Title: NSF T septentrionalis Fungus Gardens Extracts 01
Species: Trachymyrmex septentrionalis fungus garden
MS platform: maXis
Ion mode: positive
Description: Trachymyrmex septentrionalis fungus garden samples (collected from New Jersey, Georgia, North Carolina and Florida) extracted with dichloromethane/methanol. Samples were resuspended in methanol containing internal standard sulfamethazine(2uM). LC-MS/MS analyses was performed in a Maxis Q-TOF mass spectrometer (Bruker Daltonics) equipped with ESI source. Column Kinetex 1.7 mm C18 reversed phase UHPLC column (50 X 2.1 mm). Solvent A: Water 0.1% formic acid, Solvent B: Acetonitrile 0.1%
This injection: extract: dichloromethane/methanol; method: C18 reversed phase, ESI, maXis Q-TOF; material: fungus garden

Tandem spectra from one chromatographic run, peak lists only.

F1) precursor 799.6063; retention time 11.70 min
**> 20 %** 799.6059
**≤ 20 %** 195.0003	195.1353	195.1761	283.2645	501.3605	517.3449	526.3801	543.3997	579.3568	603.5322	641.5050	690.3599	741.4998	767.5209	796.8823	797.5804	797.8814

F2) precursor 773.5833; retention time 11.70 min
**> 20 %** 771.5730
**≤ 20 %** 179.1057	195.0066	197.0779	279.2635	355.0662	356.0618	427.2676	499.3651	517.3492	541.3568	575.4969	597.4883	687.5192	718.5659	719.5004	769.5771	771.6744

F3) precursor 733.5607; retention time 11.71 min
**> 20 %** 719.5212	733.5579
**≤ 20 %** 195.0003	211.0919	327.0901	449.2990	453.2131	477.3257	483.3572	505.3401	506.3548	579.3552	589.5120	591.5151	593.3835	720.5134	730.5125	731.5519

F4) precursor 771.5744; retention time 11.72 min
**> 20 %** 771.5781
**≤ 20 %** 195.0035	197.0792	453.3603	475.3298	490.3056	517.3692	518.3586	575.5115	597.4866	626.5132	712.5255	727.4874	728.4844	750.5812	769.5222	769.5572	769.6554

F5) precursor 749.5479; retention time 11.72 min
**> 20 %** 749.5525
**≤ 20 %** 181.0839	194.9885	196.0044	207.1093	283.2634	409.3810	453.2244	468.3163	487.3261	491.3599	688.5801	705.4997	734.5776	735.5988	746.4888	746.5613	746.6753

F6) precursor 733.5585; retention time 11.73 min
**> 20 %** 719.5130	733.5565
**≤ 20 %** 387.1892	453.2139	477.3213	478.3204	505.3426	506.3491	523.4662	524.4742	545.4583	579.3536	580.3609	593.3871	632.6287	720.5027	730.4870	731.5831

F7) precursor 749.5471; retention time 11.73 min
**> 20 %** 749.5521
**≤ 20 %** 197.0771	200.0861	201.0400	233.1752	347.2970	406.2960	474.3741	494.3835	551.4949	563.5052	575.5151	579.3553	689.5646	705.4855	734.5906	747.5813	747.6368

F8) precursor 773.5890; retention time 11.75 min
**> 20 %** 517.3457	771.5742	773.5874
**≤ 20 %** 210.0884	235.1001	429.0887	453.3920	475.1833	490.3200	495.3573	515.3376	575.5193	597.4861	615.4960	617.4868	687.5278	713.5662	715.5423

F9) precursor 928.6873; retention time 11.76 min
**> 20 %** 925.7045	926.7166	928.6854
**≤ 20 %** 192.1790	297.0774	353.2233	363.1583	372.0927	379.1697	380.1760	641.5000	759.5688	816.5719	817.5455	818.5864	868.6800	924.6989	926.2394

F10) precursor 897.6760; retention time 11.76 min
**> 20 %** 895.6639	897.6752
**≤ 20 %** 192.1752	277.2123	317.1919	333.1970	415.2396	453.2844	553.3629	585.4458	586.4502	603.4324	639.4178	711.5536	762.5019	841.6150	868.5425	893.6506

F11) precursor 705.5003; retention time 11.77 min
**> 20 %** 356.0699	356.7247	453.2076	537.9387	579.3585	580.3643	703.5308	705.4965
**≤ 20 %** 192.1834	273.2216	312.3214	327.0791	449.3370	573.4633	581.3605	647.5159	702.6934	703.0596

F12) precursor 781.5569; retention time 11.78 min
**> 20 %** 525.3182	719.5234	741.5101	781.5573
**≤ 20 %** 209.0759	210.0884	233.1779	321.2756	339.2812	453.2186	545.3514	553.3620	576.5046	579.3549	720.5218	722.5204	777.8561	779.5817

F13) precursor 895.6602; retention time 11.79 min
**> 20 %** 895.6612
**≤ 20 %** 180.0999	207.1030	251.2060	261.1143	366.1544	439.3680	519.3591	576.5057	588.4434	601.4367	608.4119	616.4999	627.4804	746.5303	781.5668	893.5054	893.6326

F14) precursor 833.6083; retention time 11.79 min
**> 20 %** 831.6042	833.6078
**≤ 20 %** 223.0900	454.3018	523.3925	537.3685	544.3656	659.4444	721.4888	762.5229	763.5043	772.5812	773.6237	774.5889	787.5940	829.6262	830.5719	830.6205

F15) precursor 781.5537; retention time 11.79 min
**> 20 %** 481.3524	509.3789	575.5060	719.5111	720.5159	721.5208	741.5211	779.4667	779.5942	781.5615
**≤ 20 %** 195.0144	356.0779	510.3832	531.3666	539.3539	594.3729	597.4847	777.5754

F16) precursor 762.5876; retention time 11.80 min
**> 20 %** 650.4598	759.5757	760.5781	762.5867
**≤ 20 %** 306.1311	419.2623	475.3179	495.3547	503.3401	505.3519	538.3359	549.4830	577.5137	579.3574	606.4569	651.4561	705.5052	760.4850

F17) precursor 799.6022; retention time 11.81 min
**> 20 %** 741.5040	797.5866	799.6027
**≤ 20 %** 195.0012	225.0692	227.0863	239.2376	239.2839	514.3798	517.3410	518.3556	523.3580	577.5370	599.5045	739.6143	742.5065	756.9858	797.2126

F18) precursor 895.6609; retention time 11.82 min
**> 20 %** 895.6596
**≤ 20 %** 247.1497	293.2105	294.2260	311.1115	531.4225	585.4406	595.4117	599.5016	603.5295	613.4654	619.5082	739.5358	773.5933	891.6289	891.6691	893.5944	893.6550

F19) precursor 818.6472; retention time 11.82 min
**> 20 %** 762.4934	763.5076	815.5961	816.6263	818.6494
**≤ 20 %** 509.3888	559.3476	577.5360	615.5004	662.5250	662.5765	706.5413	707.5398	759.5580	781.5908	814.5670	814.6319	815.6867

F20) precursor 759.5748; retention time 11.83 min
**> 20 %** 195.0055	224.0392	299.0583	362.1929	477.3147	538.3350	563.5126	650.4683	651.4737	757.5798	759.5745
**≤ 20 %** 195.0905	260.1288	408.2035	429.2870	474.3205	558.3777	562.3787

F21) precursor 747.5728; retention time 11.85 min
**> 20 %** 744.5144	745.5587	747.5690
**≤ 20 %** 194.9998	196.0113	197.0761	199.0835	209.0848	491.3344	512.3701	551.4951	577.5209	589.5180	603.5341	603.5699	743.4906	743.5289	744.5795

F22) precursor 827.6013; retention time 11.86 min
**> 20 %** 827.5974
**≤ 20 %** 225.0732	226.1473	249.0764	265.0731	267.0827	285.0984	325.0871	429.2842	545.3518	546.3393	551.3930	762.5127	763.5013	767.4887	771.5714	824.5910	825.5881

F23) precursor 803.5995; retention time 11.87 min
**> 20 %** 800.6005	801.5819	803.5989
**≤ 20 %** 197.0763	283.2631	311.2912	399.3159	545.3552	547.3698	579.3680	741.4927	742.4828	742.5980	747.5817	773.5909	799.5904	801.6926	801.7189

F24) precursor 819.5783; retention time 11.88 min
**> 20 %** 506.2736	523.3704	534.9521	561.3785	566.4053	706.5221	708.4749	747.5618	761.5718	762.5034	763.5131	781.5562	782.5526	786.5937	815.5968	816.6017	817.6173	817.7016

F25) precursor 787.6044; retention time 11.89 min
**> 20 %** 785.5895	787.6041
**≤ 20 %** 179.0744	321.2344	455.2570	467.3755	489.3499	490.3533	531.3667	545.3604	597.5063	615.4861	616.4952	641.3654	727.4751	753.5461	784.4968	784.5656

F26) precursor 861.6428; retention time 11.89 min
**> 20 %** 859.6307	861.6401
**≤ 20 %** 201.1406	293.2122	339.2888	347.1765	378.3322	407.3491	501.3433	554.8657	606.4113	720.5154	741.5116	743.4958	796.5513	857.6484	858.6608	859.5401

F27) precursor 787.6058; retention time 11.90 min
**> 20 %** 785.5891	787.6036
**≤ 20 %** 195.0036	211.0939	250.1420	290.2919	322.2408	324.1863	467.3858	489.3537	503.3331	531.3626	532.3698	588.4275	597.4946	615.4927	784.5794	785.5148

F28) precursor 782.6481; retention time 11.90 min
**> 20 %** 195.0037	227.1315	327.0844	463.3476	467.3728	491.3734	503.3399	509.3893	531.3613	554.3426	575.4994	594.3837	719.5208	720.5210	727.5906	741.4992	742.4967	779.4923

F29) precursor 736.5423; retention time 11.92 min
**> 20 %** 577.5209	593.3765	594.3809	599.5009	719.5171	720.5217
**≤ 20 %** 327.0749	429.2351	453.2117	467.2307	578.5354	579.3587	579.5267	580.3625	600.4943	697.4904	721.5190	734.4668

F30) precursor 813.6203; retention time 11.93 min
**> 20 %** 813.6204
**≤ 20 %** 181.1196	223.0934	265.1455	321.2438	493.3884	515.3670	521.4000	527.3166	531.3664	532.3781	561.3782	641.5143	642.5247	655.6916	658.5064	781.5505	811.5841

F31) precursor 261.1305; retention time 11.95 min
**> 20 %** 202.1176

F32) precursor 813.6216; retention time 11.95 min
**> 20 %** 813.6223
**≤ 20 %** 195.0889	206.1380	319.2272	515.3650	516.3677	523.3873	525.4249	531.3627	559.3904	561.3682	577.5186	641.5064	706.5247	720.5219	751.5923	810.5789	811.6103

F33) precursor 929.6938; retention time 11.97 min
**> 20 %** 925.7138	926.6710	926.7115	927.7147	929.6906
**≤ 20 %** 267.0887	310.2707	323.1135	335.2173	365.1236	380.1709	631.4916	671.4691	728.4384	866.6382	868.6565	869.6471	873.6309

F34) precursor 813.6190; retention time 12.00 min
**> 20 %** 811.6072	813.6204
**≤ 20 %** 319.2169	511.4108	515.3735	517.3809	529.3507	530.3511	531.3623	532.3704	577.5181	624.4948	641.5117	642.5096	643.5110	706.5155	809.7274	810.5875

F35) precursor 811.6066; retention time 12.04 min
**> 20 %** 811.6060
**≤ 20 %** 217.0875	251.2362	491.3692	492.3741	493.3922	517.3940	529.3548	530.3776	531.3616	577.5252	601.5149	619.5204	623.5093	641.5006	741.4859	743.5791	808.7435

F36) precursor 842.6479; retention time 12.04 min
**> 20 %** 840.6332	842.6446
**≤ 20 %** 225.1162	314.2217	351.2106	386.2302	414.2543	477.3306	478.1308	492.1443	563.4337	719.5256	730.5198	762.5180	772.6092	786.6076	788.5165	807.5881

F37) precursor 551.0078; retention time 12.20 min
**> 20 %** 213.0875	221.9753	232.1445	292.0014	325.2780	335.9872	368.4552	375.9954	385.4644	441.4917	442.9633	453.9579	497.9747	507.8811	520.7110	527.8847	545.9551	549.4857

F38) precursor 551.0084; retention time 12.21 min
**> 20 %** 168.9395	264.9349	379.2167	397.9761	398.0038	429.9611	441.4666	451.1380	472.9883	479.9994	480.9865	488.7819	491.1458	493.0333	497.9774	527.8796	537.5079	545.9471

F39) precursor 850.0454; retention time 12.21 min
**> 20 %** 808.0008	808.9979
**≤ 20 %** 185.0744	247.0621	251.1172	265.1435	277.2163	299.2592	333.1293	444.2223	523.4780	548.3771	549.4661	577.5157	579.1839	589.4757	675.9791	695.9868

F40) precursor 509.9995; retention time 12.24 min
**> 20 %** 184.0755	283.0440	344.8754	345.0923	358.7715	368.0873	369.9316	374.7654	395.4836	406.7281	424.4723	432.4768	437.1743	452.6902	453.9642	454.9319	498.5083	506.0165

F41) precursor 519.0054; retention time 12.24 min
**> 20 %** 214.9174	250.9321	283.0745	322.8350	368.9586	386.4723	403.7856	424.4720	425.7447	432.9677	433.4811	433.9417	438.2883	442.4832	451.4883	454.9245	480.4767	498.5011

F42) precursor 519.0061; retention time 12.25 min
**> 20 %** 214.9158	250.9397	322.0492	328.8736	329.0758	358.1434	368.9573	389.1710	413.4644	424.4713	424.9830	433.4771	442.4874	451.4879	472.2973	480.4835	489.4973	496.7571

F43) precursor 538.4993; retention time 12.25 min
**> 20 %** 214.9143	288.9174	307.0104	362.0453	362.9349	364.9273	367.0525	382.7841	383.9749	385.8965	396.6938	420.7110	424.4742	424.9763	426.8009	431.7420	472.8075	503.2091

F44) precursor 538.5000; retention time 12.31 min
**> 20 %** 255.9804	319.7082	336.7628	385.9759	386.4676	395.4770	398.2508	423.4559	425.7445	434.9347	451.4951	466.1947	474.7387	477.2478	484.2078	486.7827	493.1211	498.4972

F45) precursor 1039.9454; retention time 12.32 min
**> 20 %** 977.9786	995.9610	1006.0090	1021.9355	1039.9404
**≤ 20 %** 214.9199	246.8680	248.9066	498.7572	716.0608	759.0463	922.0070	977.9111	996.9578	1022.9365	1023.0026	1023.9537	1037.9235

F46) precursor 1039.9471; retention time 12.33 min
**> 20 %** 922.0016	977.9516	995.9576	996.9558	1021.9215	1021.9952	1022.9366	1039.9476
**≤ 20 %** 172.8638	248.8973	316.8960	371.9687	412.7676	734.2448	882.9660	961.6167	1005.9404	1023.9304

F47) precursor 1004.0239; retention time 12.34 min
**> 20 %** 214.9245	282.8828	828.4441	901.1898	943.9966	944.9918	945.9986	1001.9526
**≤ 20 %** 204.8641	244.9217	356.9703	478.6900	537.6807	642.1434	702.2460	715.1530	817.9934	886.2637

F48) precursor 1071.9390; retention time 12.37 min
**> 20 %** 922.0128	924.2766	1011.9083	1012.9183	1013.9051	1029.9084	1031.9088	1047.9351
**≤ 20 %** 236.8931	510.7955	529.0544	610.3596	651.2845	804.5820	962.6797	1030.9064	1045.9287	1049.9257

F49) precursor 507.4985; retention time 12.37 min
**> 20 %** 301.8021	303.8216	312.9682	350.7268	395.4825	404.4903	415.0245	418.7905	423.7915	424.4700	431.9449	462.2029	464.2471	471.7098	480.1294	480.4723	481.2090	489.8869

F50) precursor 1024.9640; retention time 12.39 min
**> 20 %** 952.2015	985.9315	1001.9306	1003.9414	1011.9301
**≤ 20 %** 248.9047	418.7097	436.0949	490.3203	497.9871	731.4075	878.6504	885.2532	922.0186	984.9561	1002.9253	1005.9512	1013.9463

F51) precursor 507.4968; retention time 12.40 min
**> 20 %** 315.9917	367.7966	384.7574	386.9906	395.4805	415.2260	424.4824	424.9740	433.4823	451.4935	480.4806	485.7792	507.5020
**≤ 20 %** 266.9307	312.9731	334.8474	378.7473	438.7824

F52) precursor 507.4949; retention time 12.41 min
**> 20 %** 214.9329	283.9622	324.2960	330.9742	343.7959	348.9694	368.9792	377.9725	395.9823	400.3528	406.9772	412.7687	433.4811	433.9542	442.4837	451.4934	471.1169	473.7960

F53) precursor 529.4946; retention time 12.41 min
**> 20 %** 325.8360	375.7846	395.4780	396.4871	404.4948	404.6577	420.8115	424.4734	451.4921
**≤ 20 %** 214.9248	330.8685	368.9774	377.4616	388.0150	401.8302	436.7251	437.2318	448.7422

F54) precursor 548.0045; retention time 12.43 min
**> 20 %** 167.0160	246.9937	330.8864	331.0081	367.9558	376.0228	389.1877	420.2744	421.5092	431.4995	451.4695	468.3040	471.9777	481.9822	508.0138	510.0013	523.9481	545.9635

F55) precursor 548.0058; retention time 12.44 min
**> 20 %** 261.9382	322.8333	327.9530	343.3751	361.9533	385.9913	393.8257	397.8681	415.9818	421.4984	470.2383	472.9923	485.3478	491.4996	502.7756	510.9863	527.4750	545.9572

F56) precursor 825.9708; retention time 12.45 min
**> 20 %** 825.9697
**≤ 20 %** 299.9523	318.7883	547.3340	552.6921	553.6261	556.7824	606.7484	613.1693	634.6996	635.8172	644.3254	666.7372	679.7921	693.9352	718.4913	718.8446	823.0120

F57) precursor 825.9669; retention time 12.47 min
**> 20 %** 238.9592	822.0079	823.0250	825.9692
**≤ 20 %** 323.8846	403.2188	524.7903	561.0735	568.7135	600.0242	600.8441	602.7391	614.7059	642.1358	653.7753	674.2679	693.9402	755.6812

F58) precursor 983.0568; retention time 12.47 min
**> 20 %** 922.0100	923.0133	944.0006
**≤ 20 %** 367.8535	447.1049	483.4106	555.2224	604.2684	679.6097	791.5694	792.2455	794.2548	811.1667	823.9849	828.1115	844.7101	924.0102	926.8520

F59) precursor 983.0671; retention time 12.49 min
**> 20 %** 771.1342	776.5884	922.0112
**≤ 20 %** 388.9407	434.8759	556.8632	628.0806	652.9050	729.7153	780.9790	781.8339	787.4455	839.6046	877.8789	905.4946	923.0007	923.0801	944.0200

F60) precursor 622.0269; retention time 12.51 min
**> 20 %** 622.0266
**≤ 20 %** 233.0069	236.8648	311.9913	314.8641	340.2005	351.1862	392.9698	436.7687	447.3954	465.0050	473.0606	475.8467	483.1270	493.1486	494.7357	540.0154	581.0452

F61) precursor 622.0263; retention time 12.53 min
**> 20 %** 622.0273
**≤ 20 %** 244.9399	292.8987	326.3904	340.2916	365.9122	415.9576	442.8818	478.9737	539.9957	541.0059	548.0579	550.1991	550.7432	551.5352	558.0043	561.0762	608.0886

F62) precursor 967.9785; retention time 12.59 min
**> 20 %** 922.0173
**≤ 20 %** 324.1472	336.1647	440.8350	489.4838	519.5126	661.7719	762.9875	787.8491	790.2670	802.2957	803.9039	804.6483	869.5057	921.2996	923.0316	923.9949	947.9658

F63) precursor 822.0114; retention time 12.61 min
**> 20 %** 442.8943	518.7498	544.1795	581.0994	600.6588	658.0044	736.1814	755.7959	822.0121
**≤ 20 %** 509.0058	531.0140	550.7889	572.9111	648.9609	664.8127	670.2222	670.6970	725.8394

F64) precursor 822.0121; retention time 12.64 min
**> 20 %** 244.9666	324.8305	538.7264	576.8647	577.9941	622.7600	640.7996	640.9213	822.0231
**≤ 20 %** 344.1540	448.0746	473.8309	539.6798	563.4150	570.8022	635.6941	729.6234	744.1283

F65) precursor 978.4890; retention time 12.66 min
**> 20 %** 922.0136
**≤ 20 %** 370.1276	412.2638	417.0414	473.3567	721.7477	739.6202	761.0869	777.6370	789.6302	794.6729	840.6231	875.8592	876.7919	885.6008	885.7150	896.6381	922.5368

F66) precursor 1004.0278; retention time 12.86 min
**> 20 %** 943.9869	944.9999
**≤ 20 %** 193.1170	404.3300	416.3522	455.8434	470.3166	471.9144	510.9922	519.5082	576.7553	590.7682	734.6640	748.7983	828.9642	922.0193	942.6646	945.9877

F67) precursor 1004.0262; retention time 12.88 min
**> 20 %** 943.9957	945.0004
**≤ 20 %** 419.3309	497.3901	548.0129	630.9190	652.7625	671.0403	678.8669	700.7562	718.6335	755.6830	781.6075	817.9534	829.9675	885.9523	922.0270	943.8505

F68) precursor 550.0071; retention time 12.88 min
**> 20 %** 299.9165	309.3380	321.0992	341.8802	345.8751	359.2430	363.8932	396.4693	423.4514	429.0381	434.8295	453.9527	470.8921	471.3712	476.7455	483.1737	490.9912	544.1454

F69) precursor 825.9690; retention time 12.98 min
**> 20 %** 825.9580
**≤ 20 %** 510.8951	536.8371	545.8706	580.8610	581.9272	599.2256	600.7169	619.7401	634.8356	653.7772	692.8569	693.9338	734.7350	749.2000	753.1884	808.9832	822.0288

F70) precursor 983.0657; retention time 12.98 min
**> 20 %** 922.0095	923.0018	943.9847
**≤ 20 %** 436.4254	444.0713	480.4760	543.7465	642.7607	694.9959	711.5727	724.6548	766.6202	793.9534	797.4659	804.6417	818.7047	903.6008	915.9084

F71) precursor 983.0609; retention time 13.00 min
**> 20 %** 922.0024	922.9877	944.0092
**≤ 20 %** 184.9829	294.1616	314.9807	447.9733	486.9790	523.0012	682.0967	696.9199	724.1542	734.7365	796.6677	826.9408	852.7055	942.4800	943.9453

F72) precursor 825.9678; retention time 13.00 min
**> 20 %** 825.9634
**≤ 20 %** 439.0126	476.9302	484.8888	506.7737	528.9775	572.4492	618.7133	623.8375	632.8735	633.8002	641.1287	664.6221	682.0404	683.6046	760.8019	766.8839	822.0014

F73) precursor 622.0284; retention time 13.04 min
**> 20 %** 459.9603	622.0347
**≤ 20 %** 318.1819	331.2116	352.8763	365.1426	377.9059	393.9631	395.9554	406.0386	419.9517	424.9158	428.8357	454.3273	477.9819	539.9899	540.0309	557.9501

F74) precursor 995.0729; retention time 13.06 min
**> 20 %** 922.0110	922.9952	924.0098
**≤ 20 %** 385.9235	407.8983	459.4290	595.9528	650.9405	677.9752	690.7429	727.7115	731.8227	745.8203	748.7815	789.9916	882.9619	923.0377	950.0148
